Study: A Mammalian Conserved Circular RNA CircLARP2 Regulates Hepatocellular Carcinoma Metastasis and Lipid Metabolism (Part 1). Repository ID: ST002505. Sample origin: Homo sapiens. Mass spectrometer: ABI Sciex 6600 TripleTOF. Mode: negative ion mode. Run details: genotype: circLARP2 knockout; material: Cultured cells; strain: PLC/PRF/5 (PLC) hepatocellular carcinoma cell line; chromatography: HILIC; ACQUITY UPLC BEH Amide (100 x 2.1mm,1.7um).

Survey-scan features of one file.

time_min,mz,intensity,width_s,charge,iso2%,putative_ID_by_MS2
0.77,205.840,5.4e6,3,-,-,
0.77,207.837,5.2e6,3,-,-,
0.77,255.823,3.2e6,4,-,-,
0.78,371.061,1.6e6,4,-,-,
0.80,256.060,1.5e7,3,1,31,
0.80,215.033,5.5e6,3,-,-,
0.80,217.049,2.9e6,3,-,-,
0.80,353.050,1.8e6,4,1,-,
0.80,217.030,1.8e6,3,-,-,
0.82,226.979,5.6e6,3,-,-,
0.82,268.802,4.8e6,3,-,-,
0.82,270.799,3.0e6,3,-,-,
0.82,266.805,3.0e6,3,-,-,
0.82,326.761,1.7e6,3,-,-,
0.82,218.104,1.5e6,6,-,-,
0.82,328.758,1.5e6,3,-,-,
0.82,210.842,1.3e6,3,-,-,
0.83,334.077,1.4e7,4,1,-,
0.83,238.026,2.5e6,4,-,-,
0.83,293.050,1.9e6,4,-,-,
0.85,248.961,7.6e6,5,1,-,
0.85,248.055,4.4e6,5,1,-,
0.85,306.920,2.8e6,4,-,-,
0.85,266.089,2.3e6,5,-,-,
0.85,238.932,2.3e6,4,-,-,
0.85,374.908,1.4e6,4,-,-,
0.87,316.949,5.5e6,4,1,-,
0.87,203.083,5.5e6,7,1,-,
0.87,271.071,3.1e6,5,1,-,C12H12N2NaO4-
0.87,384.937,3.0e6,4,-,-,
0.87,332.923,2.2e6,6,1,8,
0.87,264.935,2.0e6,6,-,-,
0.87,400.911,1.7e6,5,-,-,
0.87,452.924,1.5e6,4,-,-,
0.90,429.082,4.1e6,5,1,3,
1.03,374.246,1.4e6,7,1,3,
1.12,265.149,2.3e6,9,1,5,
1.12,293.177,1.3e6,6,1,2,C17H25O4-
1.44,612.333,2.1e6,8,1,-,LPC 22:6; C30H50NO7P [M+HCOO]-
1.49,524.280,7.0e6,7,1,5,
1.49,538.317,2.7e6,10,1,6,
1.49,552.275,1.4e6,7,1,6,
1.53,597.307,1.3e6,10,1,7,LPI 18:1; C27H51O12P [M-H]-
1.56,500.280,3.1e6,9,1,6,
1.56,388.254,2.0e6,9,1,4,
1.56,485.284,1.5e6,9,1,6,
1.89,540.332,1.0e7,9,1,6,
1.89,480.311,3.4e6,9,1,5,
1.98,566.348,1.7e7,9,1,6,LPC 18:1; C26H52NO7P [M+HCOO]-
1.98,506.327,5.0e6,9,1,6,
1.98,452.280,2.3e6,9,1,5,
1.98,634.336,1.7e6,10,1,7,
2.01,599.322,1.9e6,11,1,7,
2.07,478.296,6.2e6,10,1,4,
2.12,407.258,3.0e6,14,1,-,C20H40O6P-
2.12,524.338,2.3e6,9,1,-,C25H51NO8P-
2.26,436.285,1.4e7,8,1,4,C21H43NO6P-
2.26,504.273,2.0e6,8,1,4,
2.37,462.301,3.3e6,10,1,4,C23H45NO6P-
2.48,358.244,1.4e6,10,1,5,
2.62,385.254,3.1e6,11,1,4,C20H37N2O3S-
2.69,568.364,2.6e6,10,1,8,
2.89,480.311,5.4e6,11,1,4,
2.94,326.271,4.4e6,6,1,2,
2.94,206.973,2.7e6,10,1,1,
2.94,235.927,1.5e6,9,1,-,
2.96,242.944,4.6e6,12,1,2,
2.96,304.915,3.5e6,14,1,2,
2.96,310.932,3.4e6,12,1,2,
2.96,378.920,2.4e6,14,1,3,
2.96,248.961,2.0e6,14,-,-,
2.96,316.949,1.6e6,14,1,-,
2.99,375.277,5.9e6,7,1,2,
2.99,253.218,1.3e6,6,1,-,
3.03,365.248,1.5e6,8,1,33,
3.33,464.317,4.3e6,11,1,5,C23H47NO6P-
3.80,465.306,6.1e6,11,1,4,
4.30,255.234,2.3e6,7,1,2,
4.53,281.250,2.2e6,8,1,2,
5.01,492.348,2.1e6,12,1,4,
6.15,593.408,1.5e6,12,-,-,
6.21,248.961,2.4e6,14,1,-,
6.22,242.944,5.0e6,11,1,1,
6.22,382.334,4.1e6,7,1,5,
6.22,310.932,3.4e6,11,1,3,
6.22,206.973,3.4e6,10,1,2,
6.22,304.915,2.8e6,10,1,9,
6.22,378.920,2.6e6,10,1,2,
6.22,235.926,2.2e6,9,1,-,
6.22,316.949,2.0e6,15,1,-,
6.24,865.505,2.2e6,11,1,16,
6.28,351.253,3.8e6,5,1,-,
6.30,283.265,9.0e6,7,1,2,
6.30,413.223,2.1e6,7,1,4,
6.32,589.520,1.5e6,7,1,13,
6.60,915.603,2.1e6,7,1,21,
7.35,1370.785,1.6e6,9,1,34,
7.51,881.522,2.7e6,11,1,17,
7.60,761.548,2.2e6,8,1,13,C39H77N2O7P [M+HCOO]-
7.62,1354.789,2.1e7,8,1,32,
7.62,1422.777,3.3e6,8,1,35,
7.62,1355.290,1.5e6,7,1,-,
7.64,819.521,7.6e6,17,1,14,
7.71,409.312,2.1e6,9,1,5,
7.75,1151.710,4.9e6,8,1,27,
7.82,719.537,6.4e7,8,1,11,
7.82,659.516,1.3e7,8,1,10,
7.82,787.525,7.0e6,9,1,14,
7.82,855.512,2.4e6,10,1,-,
7.82,1394.075,1.7e6,7,1,41,
7.85,822.532,5.4e6,7,1,14,PC 36:6; C44H76NO8P [M+HCOO]-
7.89,881.522,3.6e6,7,1,-,PI 38:6; C47H79O13P [M-H]-
7.89,745.506,2.9e6,18,1,16,
7.91,878.588,1.6e6,8,1,-,C45H84NO15-
7.92,722.500,3.7e7,8,1,11,PC 28:0; C36H72NO8P [M+HCOO]-
7.92,662.479,4.5e6,8,1,10,C35H69NO8P-
7.92,858.476,1.5e6,7,1,8,
7.94,790.488,3.4e6,7,1,14,
7.99,907.537,3.6e6,8,1,17,
8.01,848.548,5.6e6,10,1,18,PC 38:7; C46H78NO8P [M+HCOO]-
8.03,745.553,6.6e7,8,1,11,SM 34:2;O2; C39H77N2O6P [M+HCOO]-
8.03,685.531,1.1e7,7,1,12,
8.03,813.540,6.0e6,8,1,13,
8.03,1446.108,1.6e6,6,1,42,
8.08,807.506,3.8e6,9,1,11,
8.08,806.502,2.9e6,9,-,-,PS 38:6; C44H74NO10P [M-H]-
8.08,1356.805,1.4e6,7,1,33,
8.11,748.516,5.4e7,9,1,11,
8.11,688.495,6.3e6,9,1,10,
8.11,816.504,4.0e6,8,1,13,
8.13,884.492,1.3e6,8,1,12,
8.17,832.517,4.6e6,11,-,-,
8.17,771.521,1.8e6,24,-,-,
8.18,857.521,3.9e7,7,1,14,
8.18,925.509,3.1e6,6,1,16,
8.20,833.521,1.6e7,9,1,13,
8.20,798.532,4.6e6,7,1,15,PC 34:4; C42H76NO8P [M+HCOO]-
8.28,774.532,3.5e7,18,1,12,PC 32:2; C40H76NO8P [M+HCOO]-
8.28,714.510,3.4e6,18,1,9,C39H74NO8P [M-H]-
8.29,732.485,5.3e6,19,1,-,PS 32:1; C38H72NO10P [M-H]-
8.31,883.537,8.7e7,9,1,16,
8.31,772.521,1.5e6,16,1,-,
8.33,951.525,4.8e6,10,1,18,C48H81NaO15P-
8.33,721.553,3.7e6,7,1,11,SM 32:0;O2; C37H77N2O6P [M+HCOO]-
8.34,760.494,6.9e6,7,1,15,
8.37,716.536,2.3e6,6,1,11,
8.37,736.517,1.9e6,7,1,-,PC 29:0; C37H74NO8P [M+HCOO]-
8.38,782.500,1.9e6,9,1,11,PS 36:4; C42H74NO10P [M-H]-
8.38,909.553,1.3e6,10,1,-,PI 40:6; C49H83O13P [M-H]-
8.42,842.519,2.9e6,17,1,15,
8.45,660.463,1.5e6,7,1,11,
8.49,808.516,2.2e6,11,1,-,
8.49,845.521,1.6e6,6,1,24,PI 35:3; C44H79O13P [M-H]-
8.51,836.547,2.1e6,7,1,17,PC 37:6; C45H78NO8P [M+HCOO]-
8.52,733.553,5.4e7,7,1,11,
8.52,673.531,1.0e7,7,1,10,
8.52,745.505,1.6e6,10,1,-,PG 34:2; C40H75O10P [M-H]-
8.54,758.501,3.3e6,21,1,-,PS 34:2; C40H74NO10P [M-H]-
8.56,800.548,1.4e7,24,1,20,PC 34:3; C42H78NO8P [M+HCOO]-
8.56,742.551,1.7e6,6,1,12,
8.59,736.518,1.1e7,7,1,11,PC 29:0; C37H74NO8P [M+HCOO]-
8.59,871.537,3.5e6,8,1,16,PI 37:4; C46H81O13P [M-H]-
8.59,892.603,1.3e6,6,1,15,
8.61,686.479,6.2e6,8,1,12,
8.61,786.510,3.9e6,7,1,16,
8.63,1271.752,5.6e6,8,1,32,
8.65,824.548,2.0e7,8,1,-,PC 36:5; C44H78NO8P [M+HCOO]-
8.65,862.564,1.7e6,8,1,16,
8.65,892.535,1.5e6,7,1,17,
8.66,1225.746,1.4e6,10,1,30,
8.70,859.537,1.1e7,11,1,16,
8.70,736.492,5.0e6,6,1,13,
8.70,784.516,1.4e6,27,1,-,PS 36:3; C42H76NO10P [M-H]-
8.70,821.520,1.3e6,8,1,-,
8.71,708.521,2.1e6,7,1,12,
8.75,850.563,8.9e6,11,1,20,PC 38:6; C46H80NO8P [M+HCOO]-
8.75,702.511,2.8e6,10,1,9,C38H74NO8P [M-H]-
8.77,762.532,2.6e7,10,1,11,
8.77,830.521,1.8e6,10,1,-,
8.79,763.565,6.9e6,7,1,15,
8.79,909.554,1.6e6,10,1,20,PI 40:6; C49H83O13P [M-H]-
8.79,703.543,1.5e6,7,1,11,
8.80,871.537,6.9e6,7,1,16,PI 37:4; C46H81O13P [M-H]-
8.82,885.553,8.8e6,15,-,-,
8.82,847.537,3.2e6,10,1,16,
8.84,812.549,1.6e6,7,1,14,
8.84,887.560,1.4e6,16,1,-,
8.86,1109.699,6.8e6,7,1,26,C55H101N2O20-
8.86,1063.694,3.8e6,8,1,26,
8.86,734.536,1.5e6,14,1,-,
8.87,897.553,2.6e6,9,1,18,
8.87,1382.821,2.5e6,7,1,35,
8.89,747.521,4.3e6,14,-,-,PG 34:1; C40H77O10P [M-H]-
8.89,712.495,3.9e6,9,1,-,
8.91,788.548,1.5e7,14,1,-,PC 33:2; C41H78NO8P [M+HCOO]-
8.91,746.501,1.7e6,11,-,-,
8.91,869.560,1.4e6,7,1,-,C47H82O12P-
8.91,728.526,1.4e6,14,1,9,C40H75NO8P-
8.93,826.563,6.8e6,18,1,16,
8.93,922.614,1.9e6,7,1,19,
8.96,1068.672,1.8e7,6,1,21,C53H98NO20-
8.96,736.495,1.1e7,7,1,12,
8.96,1022.667,3.7e6,7,1,24,
8.96,1136.660,2.0e6,6,1,24,
8.98,838.563,1.7e6,10,1,16,PC 37:5; C45H80NO8P [M+HCOO]-
9.03,730.551,2.2e6,7,1,11,C40H76NO10-
9.06,859.537,1.9e7,7,1,16,PI 36:3; C45H81O13P [M-H]-
9.06,762.509,1.1e7,14,1,14,C43H74NO8P [M-H]-
9.08,909.553,1.4e7,6,1,19,
9.08,918.551,2.7e6,6,1,19,
9.10,850.563,6.8e7,6,1,16,PC 38:6; C46H80NO8P [M+HCOO]-
9.10,790.543,4.7e6,7,1,15,C45H77NO8P-
9.12,808.553,4.0e6,8,1,-,
9.13,815.557,5.4e6,12,-,-,
9.13,1553.132,4.6e6,5,1,46,
9.17,773.536,2.8e7,8,-,-,
9.17,1450.138,2.3e7,7,1,42,
9.17,1450.639,1.7e6,6,1,-,
9.17,747.943,1.3e6,11,-,-,
9.18,747.569,3.4e8,7,1,12,
9.18,687.547,6.7e7,7,1,10,
9.20,885.553,5.7e7,7,1,16,PI 38:4; C47H83O13P [M-H]-
9.20,816.559,3.0e6,12,1,-,
9.20,847.537,2.8e6,7,1,18,PI 35:2; C44H81O13P [M-H]-
9.21,1579.148,1.6e6,9,1,58,
9.21,732.500,1.5e6,5,1,-,
9.23,876.579,1.8e7,9,1,17,PC 40:7; C48H82NO8P [M+HCOO]-
9.23,1453.097,8.3e6,6,1,50,
9.23,700.495,6.0e6,6,1,13,PE 33:2; C38H72NO8P [M-H]-
9.23,738.511,5.9e6,6,1,-,PE 36:4; C41H74NO8P [M-H]-
9.23,1609.190,1.8e6,6,1,57,
9.24,750.532,9.6e7,7,1,11,PC 30:0; C38H76NO8P [M+HCOO]-
9.24,906.619,2.0e7,7,1,21,C47H88NO15-
9.24,690.510,1.1e7,7,1,9,C37H74NO8P [M-H]-
9.24,873.553,1.0e7,6,1,15,PI 37:3; C46H83O13P [M-H]-
9.24,860.613,9.4e6,6,1,17,
9.24,799.553,8.7e6,7,-,-,PG 38:3; C44H81O10P [M-H]-
9.24,744.500,1.8e6,6,1,-,C43H71NO7P-
9.24,720.499,1.8e6,5,1,-,
9.26,835.536,6.8e7,6,1,12,
9.26,834.532,4.8e7,7,-,-,
9.26,1456.060,2.3e6,5,1,45,
9.26,818.520,1.9e6,6,1,-,
9.26,1538.105,1.4e6,6,1,-,
9.27,820.573,1.5e6,7,1,28,
9.29,1479.117,1.8e6,7,1,49,
9.31,1482.076,2.0e6,6,1,43,
9.31,1567.083,1.7e6,5,1,26,
9.32,844.535,2.7e6,11,1,-,
9.32,814.565,1.9e6,9,-,-,PC 35:3; C43H80NO8P [M+HCOO]-
9.34,810.568,4.5e6,8,1,15,
9.35,776.933,1.8e6,7,1,-,
9.35,1593.101,1.6e6,7,1,73,
9.35,776.134,1.5e6,10,1,-,
9.37,716.526,4.3e7,9,1,10,
9.37,861.553,2.8e7,13,1,15,PI 36:2; C45H83O13P [M-H]-
9.37,1508.095,1.9e7,8,1,43,
9.37,773.584,7.8e6,8,1,12,SM 36:2;O2; C41H81N2O6P [M+HCOO]-
9.37,776.944,1.9e6,11,1,-,
9.37,732.500,1.5e6,8,1,34,
9.37,713.564,1.3e6,8,-,-,
9.39,776.547,4.5e8,9,1,12,
9.39,885.553,1.2e8,6,1,16,
9.39,1617.100,5.5e6,7,1,58,
9.42,911.569,4.1e6,7,1,21,PI 40:5; C49H85O13P [M-H]-
9.42,1558.110,1.8e6,7,1,-,
9.43,554.481,2.3e6,7,1,-,C33H64NO5-
9.45,826.563,4.4e7,7,1,15,
9.45,766.544,3.2e6,8,1,14,C43H77NO8P-
9.47,762.511,3.3e7,7,1,13,
9.47,1534.112,6.6e6,11,1,47,
9.47,1584.128,2.2e6,8,1,48,
9.48,802.563,2.4e8,17,1,14,PC 34:2; C42H80NO8P [M+HCOO]-
9.48,760.516,2.4e7,10,1,-,PS 34:1; C40H76NO10P [M-H]-
9.48,742.542,1.9e7,16,1,13,
9.50,1560.126,5.0e6,7,1,50,
9.50,1520.076,1.7e6,9,1,38,
9.50,870.550,1.6e6,19,1,15,
9.51,852.579,3.0e7,9,1,17,PC 38:5; C46H82NO8P [M+HCOO]-
9.51,792.560,1.9e6,8,1,16,
9.51,1610.144,1.5e6,7,1,41,
9.53,720.500,2.6e7,7,1,12,C41H71NO7P-
9.54,788.526,3.6e7,8,1,14,PE 40:7; C45H76NO8P [M-H]-
9.54,747.521,1.2e7,10,1,12,PG 34:1; C40H77O10P [M-H]-
9.57,786.532,8.5e6,21,1,-,PS 36:2; C42H78NO10P [M-H]-
9.57,662.479,1.4e6,7,1,-,PE 30:0; C35H70NO8P [M-H]-
9.59,878.595,6.9e6,8,1,14,PC 40:6; C48H84NO8P [M+HCOO]-
9.59,810.532,3.6e6,8,1,16,
9.61,834.569,4.8e7,8,1,11,
9.61,764.548,1.5e7,6,1,-,PC 31:0; C39H78NO8P [M+HCOO]-
9.61,746.516,7.0e6,8,-,-,
9.61,580.497,4.4e6,6,1,8,C35H66NO5-
9.61,774.545,3.9e6,8,1,-,C45H77NO7P-
9.61,1592.133,1.5e6,7,1,68,
9.61,704.526,1.4e6,8,1,-,C38H76NO8P [M-H]-
9.64,836.544,5.4e6,10,1,21,
9.65,749.584,5.2e7,8,1,12,SM 34:0;O2; C39H81N2O6P [M+HCOO]-
9.65,689.563,9.3e6,8,1,12,
9.65,1507.150,2.0e6,8,1,42,
9.67,744.567,3.0e7,7,1,13,C41H78NO10-
9.67,698.560,8.8e6,7,1,11,
9.67,873.553,6.5e6,7,1,16,PI 37:3; C46H83O13P [M-H]-
9.68,860.584,1.8e7,8,1,-,
9.70,908.635,2.1e6,6,1,19,C47H90NO15-
9.70,800.563,1.3e6,8,1,-,C47H80NO7P [M-H]-
9.72,864.578,1.4e6,8,1,-,
9.73,828.579,8.2e7,9,1,14,
9.73,688.495,4.8e7,7,1,10,
9.73,768.558,5.8e6,9,1,12,C43H80NO8P [M-H]-
9.73,814.564,1.9e6,8,1,-,PC 35:3; C43H80NO8P [M+HCOO]-
9.73,1586.142,1.5e6,8,1,61,
9.75,861.552,1.5e7,8,1,15,PI 36:2; C45H83O13P [M-H]-
9.75,708.500,1.5e6,7,1,14,C40H72NO7P [M-H]-
9.78,738.511,6.8e7,8,1,12,
9.79,734.537,3.1e7,8,1,-,C39H77NO9P-
9.79,674.516,3.6e6,7,1,-,C37H73NO7P-
9.81,836.584,4.2e7,7,1,15,
9.83,761.585,8.2e6,7,1,14,SM 35:1;O2; C40H81N2O6P [M+HCOO]-
9.83,840.579,1.7e6,10,1,20,PC 37:4; C45H82NO8P [M+HCOO]-
9.84,714.511,5.6e7,9,1,11,
9.84,887.569,2.0e7,12,1,15,PI 38:3; C47H85O13P [M-H]-
9.84,911.569,2.8e6,6,1,-,PI 40:5; C49H85O13P [M-H]-
9.84,704.526,2.2e6,8,1,11,C38H75NO8P-
9.86,878.595,4.9e6,11,1,18,PC 40:6; C48H84NO8P [M+HCOO]-
9.88,764.525,7.4e7,8,1,14,
9.88,862.600,2.1e7,8,1,17,C48H84NO7P [M+HCOO]-
9.88,1175.780,2.7e6,6,1,32,
9.89,852.579,5.5e6,10,1,-,PC 38:5; C46H82NO8P [M+HCOO]-
9.92,760.553,3.5e7,9,1,-,
9.92,700.532,3.7e6,10,1,15,C39H76NO7P [M-H]-
9.92,904.612,1.9e6,8,1,25,PC 42:7; C50H86NO8P [M+HCOO]-
9.94,810.568,3.2e7,7,1,17,
9.94,750.549,2.7e6,6,1,15,
9.96,790.564,1.1e8,8,1,13,
9.96,736.553,2.3e7,8,1,11,
9.96,730.542,1.0e7,8,1,11,
9.96,676.531,2.8e6,7,1,11,C37H75NO7P-
9.96,899.568,1.6e6,7,1,21,PI 39:4; C48H85O13P [M-H]-
9.96,1462.063,1.3e6,9,1,-,
9.96,1530.095,1.3e6,9,1,65,
9.97,1536.126,1.3e6,7,1,-,
9.99,1492.080,6.1e6,6,1,-,
9.99,746.900,1.3e6,9,1,-,
10.01,746.516,3.1e8,7,1,13,
10.01,1494.032,6.2e6,6,1,50,
10.01,848.583,1.3e6,9,1,-,
10.02,814.504,2.3e6,10,1,-,
10.04,1518.097,2.4e6,7,1,-,
10.04,1520.053,1.6e6,6,1,68,
10.05,776.527,2.9e6,6,1,13,
10.07,772.531,9.2e7,8,1,16,C45H75NO7P-
10.07,816.579,6.3e7,9,1,13,PC 35:2; C43H82NO8P [M+HCOO]-
10.07,854.595,1.1e7,15,1,-,PC 38:4; C46H84NO8P [M+HCOO]-
10.07,568.497,5.1e6,6,1,8,C34H66NO5-
10.07,756.558,5.0e6,9,1,13,C42H80NO8P [M-H]-
10.07,812.547,4.5e6,10,1,13,
10.07,696.500,2.2e6,7,1,15,
10.08,740.527,2.6e7,9,1,12,
10.08,840.519,1.4e6,6,1,-,C46H76NNaO9P-
10.10,1490.102,1.3e6,7,1,-,
10.12,762.568,8.4e7,10,1,12,
10.12,746.581,2.1e6,4,1,-,
10.13,702.547,8.3e6,10,1,11,C39H77NO7P-
10.13,734.513,1.3e6,7,1,-,
10.15,901.585,1.7e6,9,1,19,PI 39:3; C48H87O13P [M-H]-
10.15,776.553,1.7e6,20,-,-,
10.16,812.584,3.9e7,8,1,15,
10.16,752.563,2.9e6,8,1,13,
10.16,752.527,2.1e6,8,1,-,C42H76NO8P [M-H]-
10.16,726.547,1.3e6,9,1,-,C41H77NO7P-
10.18,764.527,2.3e7,9,1,-,PE 38:5; C43H76NO8P [M-H]-
10.18,786.569,1.5e7,9,1,-,C43H81NO9P-
10.18,750.534,1.8e6,7,-,-,
10.20,838.600,3.2e7,8,1,15,C46H84NO7P [M+HCOO]-
10.20,913.585,4.3e6,8,1,20,PI 40:4; C49H87O13P [M-H]-
10.20,848.584,2.3e6,7,1,-,
10.20,1096.705,1.3e6,8,1,22,C55H102NO20-
10.22,646.484,1.5e6,8,1,-,
10.23,887.569,8.9e7,7,1,17,
10.25,864.615,5.4e6,8,1,11,C48H86NO7P [M+HCOO]-
10.25,955.557,1.7e6,6,1,18,C48H85NaO15P-
10.28,842.595,4.5e6,10,-,-,
10.30,828.579,1.9e7,8,1,14,
10.30,878.595,1.8e7,7,1,-,
10.32,875.569,9.0e6,7,1,18,PI 37:2; C46H85O13P [M-H]-
10.32,904.611,4.2e6,8,1,-,
10.32,768.556,1.7e6,9,1,18,
10.33,672.500,3.0e7,9,1,11,
10.33,702.511,1.0e7,8,1,12,
10.33,790.544,2.2e6,7,1,12,C45H78NO8P [M-H]-
10.33,824.584,1.4e6,9,1,-,C45H82NO7P [M+HCOO]-
10.34,722.516,1.9e8,8,1,12,C41H73NO7P-
10.34,750.569,3.5e6,8,1,-,
10.34,1446.036,3.4e6,6,1,46,C82H147N2O14P2-
10.34,862.600,3.2e6,9,1,-,C48H84NO7P [M+HCOO]-
10.34,790.503,2.4e6,7,1,12,
10.36,788.584,2.2e7,18,1,11,
10.36,728.563,2.0e6,10,1,12,C41H80NO7P [M-H]-
10.38,752.526,5.4e6,7,1,14,PE 37:4; C42H76NO8P [M-H]-
10.38,766.542,5.2e6,10,1,-,
